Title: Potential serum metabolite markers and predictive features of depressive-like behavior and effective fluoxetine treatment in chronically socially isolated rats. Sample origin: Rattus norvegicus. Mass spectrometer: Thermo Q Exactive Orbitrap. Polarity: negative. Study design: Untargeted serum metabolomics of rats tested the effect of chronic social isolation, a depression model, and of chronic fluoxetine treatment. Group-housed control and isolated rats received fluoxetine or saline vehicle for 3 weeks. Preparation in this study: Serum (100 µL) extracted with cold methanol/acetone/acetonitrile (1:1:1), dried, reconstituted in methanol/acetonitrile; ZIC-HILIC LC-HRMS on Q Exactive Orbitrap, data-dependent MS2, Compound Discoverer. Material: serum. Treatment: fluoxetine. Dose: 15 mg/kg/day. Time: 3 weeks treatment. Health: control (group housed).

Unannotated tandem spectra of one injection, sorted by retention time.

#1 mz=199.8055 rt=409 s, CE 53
# large (> 50 %)
57.1468 / 61.3886 / 65.4659 / 145.9243

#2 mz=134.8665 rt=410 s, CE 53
# large (> 50 %)
134.8666
# medium (10–50 %)
52.0683 / 56.0278 / 89.0252 / 99.9267 / 117.0568

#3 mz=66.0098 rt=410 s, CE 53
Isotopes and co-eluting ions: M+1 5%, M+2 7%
# large (> 50 %)
66.0098
# small (≤ 10 %)
54.7811

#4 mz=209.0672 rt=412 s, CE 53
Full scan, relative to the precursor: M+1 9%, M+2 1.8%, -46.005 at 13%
# large (> 50 %)
95.2182 / 130.4159 / 148.0214 / 156.8298 / 185.8200 / 188.3575

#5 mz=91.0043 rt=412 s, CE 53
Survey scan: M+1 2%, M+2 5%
# large (> 50 %)
51.1592

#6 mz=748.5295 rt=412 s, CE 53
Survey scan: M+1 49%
# large (> 50 %)
78.9594 / 748.5279
# medium (10–50 %)
91.9760
# small (≤ 10 %)
59.0138 / 138.9534 / 543.5124 / 548.2877 / 638.2806

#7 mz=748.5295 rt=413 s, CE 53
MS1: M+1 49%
# large (> 50 %)
78.9594
# small (≤ 10 %)
59.0136 / 69.0321 / 74.0262 / 201.2090 / 653.8152

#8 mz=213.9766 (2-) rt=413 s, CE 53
# large (> 50 %)
79.9579
# medium (10–50 %)
173.9995 / 211.0413 / 268.0384
# small (≤ 10 %)
57.2292 / 57.5656 / 60.1750 / 64.2960 / 74.8784 / 77.5416 / 116.7956 / 132.0234 / 167.0510 / 175.5013

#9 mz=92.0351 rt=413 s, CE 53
# large (> 50 %)
92.0353
# medium (10–50 %)
60.6236 / 89.6773

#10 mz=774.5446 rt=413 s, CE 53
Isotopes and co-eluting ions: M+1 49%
# large (> 50 %)
78.9596 / 774.5454
# medium (10–50 %)
91.9712 / 91.9773 / 113.0880 / 117.1494 / 307.9126 / 498.6602 / 595.3708 / 761.3796

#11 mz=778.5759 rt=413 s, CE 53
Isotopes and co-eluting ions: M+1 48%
# large (> 50 %)
78.9594 / 778.5784
# medium (10–50 %)
91.9698 / 91.9752 / 273.7253 / 375.6859 / 443.0796 / 634.5283 / 739.5524

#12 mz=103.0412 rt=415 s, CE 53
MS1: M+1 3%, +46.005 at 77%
# large (> 50 %)
57.0343 / 59.0137 / 91.9774 / 103.0412
# medium (10–50 %)
73.0297

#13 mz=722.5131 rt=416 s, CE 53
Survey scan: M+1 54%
# large (> 50 %)
78.9595 / 722.5112
# medium (10–50 %)
91.9766 / 306.0128
# small (≤ 10 %)
131.0694

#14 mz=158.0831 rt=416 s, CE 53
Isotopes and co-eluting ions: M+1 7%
# large (> 50 %)
57.9754 / 91.9754 / 141.2496
# medium (10–50 %)
56.2832 / 68.6361 / 72.1372 / 72.8163 / 73.1450 / 111.6170 / 116.6196 / 124.3329 / 128.0747 / 141.5017

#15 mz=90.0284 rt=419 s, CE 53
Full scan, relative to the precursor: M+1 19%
# large (> 50 %)
90.0285
# small (≤ 10 %)
58.8076 / 65.6917 / 68.7631 / 69.0127 / 70.3065 / 70.8599 / 71.0332 / 86.8012

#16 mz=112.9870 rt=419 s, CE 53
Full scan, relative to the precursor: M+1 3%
# large (> 50 %)
68.9957
# medium (10–50 %)
73.8869 / 91.9719 / 91.9781

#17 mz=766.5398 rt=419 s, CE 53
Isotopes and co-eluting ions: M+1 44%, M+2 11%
# large (> 50 %)
78.9594 / 766.5380
# medium (10–50 %)
91.9774 / 152.9171 / 275.9892 / 283.2649 / 481.8513 / 604.6835 / 624.4073
# small (≤ 10 %)
55.9396 / 104.9493 / 114.9735

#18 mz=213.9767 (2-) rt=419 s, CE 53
# large (> 50 %)
79.9577
# medium (10–50 %)
173.9986 / 268.0379
# small (≤ 10 %)
132.0229 / 174.5002 / 211.0410 / 239.0359 / 267.0302 / 269.0432

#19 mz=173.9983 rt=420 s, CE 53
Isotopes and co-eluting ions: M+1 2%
# large (> 50 %)
79.9578
# medium (10–50 %)
91.9771
# small (≤ 10 %)
63.2562 / 125.7255 / 131.6562 / 145.9643

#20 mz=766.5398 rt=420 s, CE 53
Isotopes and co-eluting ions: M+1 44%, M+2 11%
# large (> 50 %)
78.9594
# medium (10–50 %)
66.9182 / 69.0437 / 91.9745 / 112.9738 / 194.1687 / 197.2110 / 269.1147 / 458.1397 / 532.0738

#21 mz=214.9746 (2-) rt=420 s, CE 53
# large (> 50 %)
79.9577
# medium (10–50 %)
81.9537 / 91.9748 / 268.0367
# small (≤ 10 %)
53.4415 / 61.9403 / 64.4007 / 64.4050 / 81.9618 / 86.3504 / 167.0506 / 173.9254 / 173.9991 / 174.5003 / 241.8749 / 241.9538 / 269.0420 / 328.8104

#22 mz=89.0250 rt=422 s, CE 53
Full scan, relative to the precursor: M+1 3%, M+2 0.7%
# large (> 50 %)
89.0252
# small (≤ 10 %)
71.0139 / 87.0094

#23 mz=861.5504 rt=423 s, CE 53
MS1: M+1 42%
# large (> 50 %)
78.9594
# medium (10–50 %)
283.2641 / 861.5500
# small (≤ 10 %)
91.9768 / 96.9705 / 152.9969 / 241.0110 / 279.2327

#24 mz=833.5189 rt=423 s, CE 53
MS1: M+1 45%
# large (> 50 %)
78.9594
# medium (10–50 %)
255.2329 / 279.2332 / 833.5201
# small (≤ 10 %)
96.8979 / 96.9704 / 223.0031 / 241.0114 / 356.6542

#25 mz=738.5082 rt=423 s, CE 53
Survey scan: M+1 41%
# large (> 50 %)
78.9594 / 738.5089
# medium (10–50 %)
55.0399 / 92.0477 / 143.0287 / 165.8258 / 166.7947

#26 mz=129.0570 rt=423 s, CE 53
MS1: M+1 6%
# large (> 50 %)
91.9736
# medium (10–50 %)
58.2752 / 62.8631 / 63.8388 / 75.4091 / 87.4888 / 105.9762 / 106.5612 / 129.0566

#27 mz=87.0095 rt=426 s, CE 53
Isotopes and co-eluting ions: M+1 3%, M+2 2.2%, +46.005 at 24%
# large (> 50 %)
87.0094
# medium (10–50 %)
54.5978 / 59.6758 / 63.1926 / 64.3631 / 65.0849

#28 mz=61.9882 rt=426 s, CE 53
# large (> 50 %)
61.9883

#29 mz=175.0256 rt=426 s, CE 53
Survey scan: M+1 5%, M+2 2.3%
# large (> 50 %)
87.0095 / 91.9745
# medium (10–50 %)
54.0110 / 63.9282 / 102.0750 / 116.0292 / 161.1053

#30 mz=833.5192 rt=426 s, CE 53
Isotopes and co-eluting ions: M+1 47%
# large (> 50 %)
78.9594
# medium (10–50 %)
91.9765 / 255.2329
# small (≤ 10 %)
91.9712 / 96.9708 / 128.0074 / 152.9968 / 241.0117 / 256.2357 / 279.2313 / 280.2371 / 284.3349 / 332.8761 / 355.3027 / 429.0214

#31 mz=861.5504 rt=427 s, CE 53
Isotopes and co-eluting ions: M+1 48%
# large (> 50 %)
78.9594
# medium (10–50 %)
96.9706
# small (≤ 10 %)
91.9764 / 241.0133 / 279.2332 / 283.2640 / 284.2679

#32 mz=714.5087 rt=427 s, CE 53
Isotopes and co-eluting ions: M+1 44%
# large (> 50 %)
78.9594 / 714.5105
# medium (10–50 %)
91.9731 / 255.2324 / 279.2332
# small (≤ 10 %)
76.9733 / 546.3959 / 553.4275

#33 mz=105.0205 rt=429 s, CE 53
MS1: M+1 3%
# large (> 50 %)
105.0205
# medium (10–50 %)
59.0136 / 72.9932 / 75.0091

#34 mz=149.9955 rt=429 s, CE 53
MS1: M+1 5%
# large (> 50 %)
91.9745
# medium (10–50 %)
64.0194 / 106.0060 / 149.9959

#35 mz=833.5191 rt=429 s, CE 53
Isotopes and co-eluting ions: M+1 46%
# large (> 50 %)
78.9594
# medium (10–50 %)
255.2339
# small (≤ 10 %)
74.0353 / 96.9706 / 100.0334 / 152.9970 / 241.0131 / 280.2367 / 281.2472 / 357.1070 / 411.7444 / 411.8633 / 422.9911

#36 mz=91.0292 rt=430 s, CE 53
# large (> 50 %)
91.0295
# medium (10–50 %)
68.9643 / 70.4350 / 79.5624 / 84.3685

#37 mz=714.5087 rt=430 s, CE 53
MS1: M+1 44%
# large (> 50 %)
78.9594 / 285.9142 / 671.4839 / 704.1891
# medium (10–50 %)
60.9105 / 191.8697 / 423.3648 / 543.6911

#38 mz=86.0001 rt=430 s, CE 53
# large (> 50 %)
86.0002
# medium (10–50 %)
55.0789 / 58.8372 / 60.1515 / 77.8840

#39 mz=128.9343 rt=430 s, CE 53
# large (> 50 %)
55.0258 / 84.9437 / 97.3847 / 108.6584

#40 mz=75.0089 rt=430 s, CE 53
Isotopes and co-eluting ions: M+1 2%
# large (> 50 %)
75.0088
# medium (10–50 %)
50.7010 / 52.2232 / 55.1243 / 59.4457

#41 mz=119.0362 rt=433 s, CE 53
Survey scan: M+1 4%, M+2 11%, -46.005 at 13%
# large (> 50 %)
72.9932 / 119.0365
# medium (10–50 %)
71.5860 / 75.0091 / 114.5692
# small (≤ 10 %)
56.3673 / 62.2601

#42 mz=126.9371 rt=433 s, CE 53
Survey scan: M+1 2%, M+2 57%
# large (> 50 %)
82.9466
# medium (10–50 %)
58.8314 / 61.1857 / 74.8857 / 76.4459 / 78.5081 / 80.7329 / 83.2146 / 85.2263 / 91.9751 / 96.8048 / 115.3722

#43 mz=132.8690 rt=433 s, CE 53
# large (> 50 %)
71.0140 / 115.0050 / 132.8692
# medium (10–50 %)
72.9932
# small (≤ 10 %)
67.9210

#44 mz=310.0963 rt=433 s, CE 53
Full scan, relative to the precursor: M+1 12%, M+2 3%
# large (> 50 %)
59.0139 / 110.0626 / 190.0546
# medium (10–50 %)
55.9920 / 91.9727 / 112.1413

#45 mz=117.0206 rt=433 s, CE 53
# large (> 50 %)
99.9269
# medium (10–50 %)
71.0500 / 73.0296 / 79.0561

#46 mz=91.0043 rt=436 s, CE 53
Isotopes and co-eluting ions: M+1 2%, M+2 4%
# large (> 50 %)
62.7663 / 78.8573

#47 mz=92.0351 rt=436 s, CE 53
# large (> 50 %)
92.0353
# medium (10–50 %)
52.2680 / 59.4983 / 60.3521 / 67.4908 / 88.4601

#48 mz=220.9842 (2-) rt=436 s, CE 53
# large (> 50 %)
79.9578
# medium (10–50 %)
75.9848 / 81.7415 / 110.7634 / 118.4007 / 145.5049 / 155.0517 / 159.7180 / 173.4946 / 181.0067 / 182.0381 / 208.3089 / 254.2196 / 417.8259
# small (≤ 10 %)
113.6969 / 126.9966

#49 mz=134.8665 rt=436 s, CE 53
# large (> 50 %)
134.8669
# medium (10–50 %)
55.8452 / 60.1346 / 72.3842 / 108.1651 / 115.8397

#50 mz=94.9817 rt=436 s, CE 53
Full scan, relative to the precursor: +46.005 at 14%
# large (> 50 %)
79.9576 / 94.9817
# small (≤ 10 %)
69.3014 / 80.2802 / 86.5969 / 90.1113

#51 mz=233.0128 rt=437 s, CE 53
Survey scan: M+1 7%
# large (> 50 %)
107.0516 / 135.0465 / 233.0135
# medium (10–50 %)
79.9580 / 135.0232 / 167.0169
